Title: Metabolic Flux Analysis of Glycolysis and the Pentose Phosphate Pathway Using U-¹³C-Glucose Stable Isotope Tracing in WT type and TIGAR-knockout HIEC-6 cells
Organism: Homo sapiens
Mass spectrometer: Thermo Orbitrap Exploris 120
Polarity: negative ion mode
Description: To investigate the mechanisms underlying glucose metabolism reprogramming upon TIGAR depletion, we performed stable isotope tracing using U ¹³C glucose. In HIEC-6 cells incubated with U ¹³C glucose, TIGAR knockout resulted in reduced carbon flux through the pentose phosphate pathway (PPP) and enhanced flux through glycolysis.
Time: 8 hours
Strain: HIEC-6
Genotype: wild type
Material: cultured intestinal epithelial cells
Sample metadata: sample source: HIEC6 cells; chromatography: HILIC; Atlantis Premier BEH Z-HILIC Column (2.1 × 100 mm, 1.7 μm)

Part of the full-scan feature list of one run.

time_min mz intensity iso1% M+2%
3.95 168.8362 4.4e5 - -
3.95 338.0431 3.8e5 - -
3.95 313.0211 1.9e5 - -
3.95 98.0248 1.7e5 - -
3.95 174.8291 1.7e5 - -
3.96 167.8343 1.4e6 - -
3.96 170.8332 7.2e5 5 51
3.96 238.9128 2.4e5 - -
3.96 164.8396 2.1e5 - -
3.96 304.9790 1.8e5 - -
3.96 169.8314 1.8e5 - -
3.97 99.9258 3.9e5 - -
3.97 135.8948 1.2e6 7 42
3.97 187.8847 2.9e5 - -
3.97 167.8344 1.3e6 - -
3.97 255.0648 4.8e5 - -
3.98 132.9002 6.2e5 - -
3.98 162.8425 2.4e5 - -
3.98 118.9695 1.9e5 - -
3.98 176.8953 1.9e5 - -
3.98 189.8818 1.8e5 - -
3.98 190.9860 3.2e5 - -
3.99 116.9725 7.3e5 - -
3.99 160.9361 4.4e5 - -
3.99 210.9313 2.5e5 - -
3.99 92.9280 3.7e5 - -
3.99 238.9688 2.9e5 - -
3.99 94.9251 2.3e5 - -
4.00 160.9355 1.2e6 - -
4.00 117.9287 1.0e6 - -
4.00 195.9058 7.2e5 - -
4.00 114.9341 4.5e5 - -
4.00 236.9529 3.4e5 - -
4.00 192.9114 2.8e5 - -
4.00 142.9249 2.3e5 - -
4.00 223.0196 1.2e6 - -
4.01 89.0244 4.0e5 - -
4.01 649.0095 1.6e6 - -
4.01 731.0126 1.4e6 - -
4.01 562.9878 8.8e5 - -
4.01 509.0217 8.7e5 - -
4.01 485.0033 8.1e5 - -
4.01 201.0255 5.4e5 - -
4.01 400.9768 2.9e5 - -
4.02 563.9859 1.5e6 - -
4.02 645.9889 9.0e5 - -
4.02 398.9820 8.9e5 - -
4.02 345.0155 4.6e5 - -
4.02 198.9755 1.7e6 - -
4.02 364.9788 1.7e6 - -
4.02 692.9910 1.6e6 - -
4.02 373.0105 1.4e6 - -
4.02 537.0167 1.4e6 - -
4.02 855.0000 1.3e6 - -
4.02 455.0135 1.3e6 - -
4.02 200.9726 7.0e5 - -
4.02 774.9942 6.6e5 - -
4.03 528.9846 1.6e6 - -
4.03 619.0193 1.5e6 - -
4.03 701.0224 1.4e6 - -
4.03 127.0013 1.2e6 - -
4.03 800.0492 9.6e5 - -
4.03 726.9944 6.6e5 - -
4.03 856.9975 6.4e5 - -
4.03 316.9787 6.2e5 - -
4.03 773.9990 6.6e5 - -
4.03 269.8474 4.8e5 - -
4.04 291.0074 1.5e6 - -
4.04 472.0371 1.0e6 - -
4.04 634.0563 7.9e5 - -
4.04 124.0016 6.7e5 - -
4.04 410.9873 6.7e5 - -
4.04 446.9817 1.2e6 - -
4.04 388.0211 9.3e5 - -
4.04 76.2561 7.5e5 - -
4.05 1014.0294 1.7e6 - -
4.05 106.7838 1.4e6 - -
4.05 527.9910 8.8e5 - -
4.05 691.9973 8.7e5 - -
4.05 137.7589 7.0e5 - -
4.05 97.7837 5.0e5 - -
4.05 920.5471 1.8e6 - -
4.05 607.1605 9.9e5 - -
4.05 158.2599 6.0e5 - -
4.06 288.0136 1.2e6 - -
4.06 980.8948 5.3e5 - -
4.06 862.0340 1.4e6 - -
4.06 882.0524 1.0e6 - -
4.07 252.0465 1.7e6 - -
4.07 908.0707 1.3e6 - -
4.07 390.0337 1.1e6 - -
4.08 633.0696 1.7e6 - -
4.08 1043.5518 1.4e6 141 -
4.08 308.0308 7.7e5 - -
4.08 96.7570 7.6e5 - -
4.08 850.0230 7.4e5 - -
4.08 977.7276 5.6e5 - -
4.08 469.0072 1.7e6 - -
4.08 88.6722 9.2e5 - -
4.08 879.5455 8.9e5 - -
